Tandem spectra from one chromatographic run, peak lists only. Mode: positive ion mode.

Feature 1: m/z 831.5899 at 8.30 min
m/z	rel. int.
827.5951	22
721.4779	28
720.4839	36
719.4827	100
607.3506	62

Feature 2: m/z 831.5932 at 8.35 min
m/z	rel. int.
721.4921	22
720.4800	31
719.4832	100
608.3621	25
607.3594	60

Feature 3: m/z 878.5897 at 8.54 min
m/z	rel. int.
878.6166	100
877.9385	4
877.5949	8

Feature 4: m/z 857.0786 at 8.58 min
m/z	rel. int.
854.5913	100
853.6046	95

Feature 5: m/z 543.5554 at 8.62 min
m/z	rel. int.
543.5615	3
541.5476	4
541.3846	2
437.2455	2
304.3046	2
279.2958	20
278.2924	100
277.2741	9
276.2755	51
266.2834	2
264.2809	3

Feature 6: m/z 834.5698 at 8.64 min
m/z	rel. int.
832.5972	79
831.6108	100

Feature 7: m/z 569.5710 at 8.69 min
m/z	rel. int.
569.5641	5
567.5649	7
306.3194	4
305.3131	21
304.3076	100
292.3034	4
279.2957	10
278.2938	51
277.2816	9
276.2771	30

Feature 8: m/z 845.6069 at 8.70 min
m/z	rel. int.
843.6694	50
842.6623	100
786.6122	38
785.6066	65
734.5191	32
733.4990	42
731.5472	15
730.5439	15
674.4724	27
673.4754	55
621.3765	24
562.3560	13
561.3482	47
509.2461	16
297.1040	22
279.0945	55
261.0796	14
235.1004	17

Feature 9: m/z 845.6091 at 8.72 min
m/z	rel. int.
843.6674	66
842.6641	85
786.6073	42
785.6064	74
734.5023	37
733.5009	53
731.5506	14
730.5392	26
674.4794	50
673.4799	91
621.3763	28
562.3536	22
561.3533	75
297.1057	37
279.0951	100
261.0814	16
235.0997	21
207.1086	28

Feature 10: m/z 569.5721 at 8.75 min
m/z	rel. int.
569.5761	9
567.5697	7
567.2999	4
306.3171	9
305.3139	20
304.3093	100
292.3119	6
279.2951	19
278.2935	64
277.2798	7
276.2795	38

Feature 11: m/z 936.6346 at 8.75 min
m/z	rel. int.
934.6827	36
933.6867	35
932.6826	100
768.5552	35
311.3038	41

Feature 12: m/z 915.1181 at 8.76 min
m/z	rel. int.
913.3067	97
912.9653	100
311.3037	92

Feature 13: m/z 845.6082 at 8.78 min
m/z	rel. int.
843.6642	64
842.6534	86
787.6208	16
786.6094	38
785.6036	52
734.5078	40
733.4992	62
730.5294	21
674.4809	29
673.4739	100
621.3807	19
561.3481	44
449.2203	21
297.1051	64
279.0923	95
261.0817	16
251.0962	22
207.1119	18

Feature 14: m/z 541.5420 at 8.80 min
m/z	rel. int.
539.8618	3
539.3023	3
279.2982	12
278.2926	100
277.2742	5
276.2759	44

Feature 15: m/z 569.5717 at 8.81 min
m/z	rel. int.
306.3265	5
305.3097	21
304.3074	100
279.2939	19
278.2914	69
277.2763	10
276.2764	38

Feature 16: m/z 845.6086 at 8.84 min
m/z	rel. int.
843.6594	46
842.6570	51
787.6102	15
786.6091	43
785.6002	79
734.5056	24
733.5021	29
731.5430	15
674.4787	30
673.4778	73
621.3706	22
562.3519	18
561.3471	65
449.2218	19
297.1025	40
280.0983	15
279.0926	100
261.0867	16

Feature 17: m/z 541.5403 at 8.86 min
m/z	rel. int.
539.8544	4
539.5397	5
539.3369	6
304.3019	3
279.2946	17
278.2909	100
277.2838	8
276.2759	48

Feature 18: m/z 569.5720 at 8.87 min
m/z	rel. int.
567.5524	5
567.3021	7
306.3153	8
305.3132	24
304.3081	100
279.2957	7
278.2933	51
277.2803	7
276.2762	36

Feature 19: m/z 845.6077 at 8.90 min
m/z	rel. int.
842.0790	13
787.6080	13
786.6174	33
785.6012	57
733.5038	21
674.4791	44
673.4752	49
621.3723	14
561.3552	18
305.1808	11
297.1076	44
280.0958	21
279.0932	100
261.0795	14
251.0956	13
233.0909	11

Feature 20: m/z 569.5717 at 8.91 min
m/z	rel. int.
567.5581	5
306.3195	8
305.3121	18
304.3083	100
292.3116	4
280.2928	4
279.2961	8
278.2924	53
277.2807	10
276.2778	41

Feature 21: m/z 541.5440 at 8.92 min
m/z	rel. int.
539.5380	4
539.3412	8
538.2891	4
304.2990	3
279.2954	13
278.2932	100
277.2794	6
276.2774	47

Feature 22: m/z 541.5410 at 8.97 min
m/z	rel. int.
539.8595	6
539.3494	8
304.3095	4
279.2953	10
278.2928	100
277.2818	5
276.2788	45
250.2612	5

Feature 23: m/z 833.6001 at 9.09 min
m/z	rel. int.
834.0677	5
833.6074	100
833.2160	9

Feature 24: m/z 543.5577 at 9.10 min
m/z	rel. int.
541.5487	5
541.3610	6
437.2350	3
279.2936	17
278.2908	100
277.2769	7
276.2755	29
264.2718	4

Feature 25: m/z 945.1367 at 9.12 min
m/z	rel. int.
945.1459	100
942.7087	4
941.6970	5
835.6109	5
834.6207	8

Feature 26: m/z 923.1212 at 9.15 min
m/z	rel. int.
921.5972	100
311.2870	58
283.2660	59

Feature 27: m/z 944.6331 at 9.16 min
m/z	rel. int.
942.2785	39
941.9550	51
941.6514	75
834.6001	88
833.5961	100
311.2941	79

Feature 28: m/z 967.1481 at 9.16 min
m/z	rel. int.
965.6098	100
311.2829	49

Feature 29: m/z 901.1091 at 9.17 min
m/z	rel. int.
897.9222	70
897.6086	60
833.5771	100
311.2962	76

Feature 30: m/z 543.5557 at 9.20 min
m/z	rel. int.
541.5360	6
541.3514	6
540.3506	4
280.2786	3
279.2859	16
278.2827	100
277.2686	6
276.2665	33

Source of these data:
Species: Pseudomonas fluorescens
Acquired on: micrOTOF-Q II
Sample: method: micrOTOF-Q II; material: bacterial culture extract
Data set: 370 UK Pseudomonas
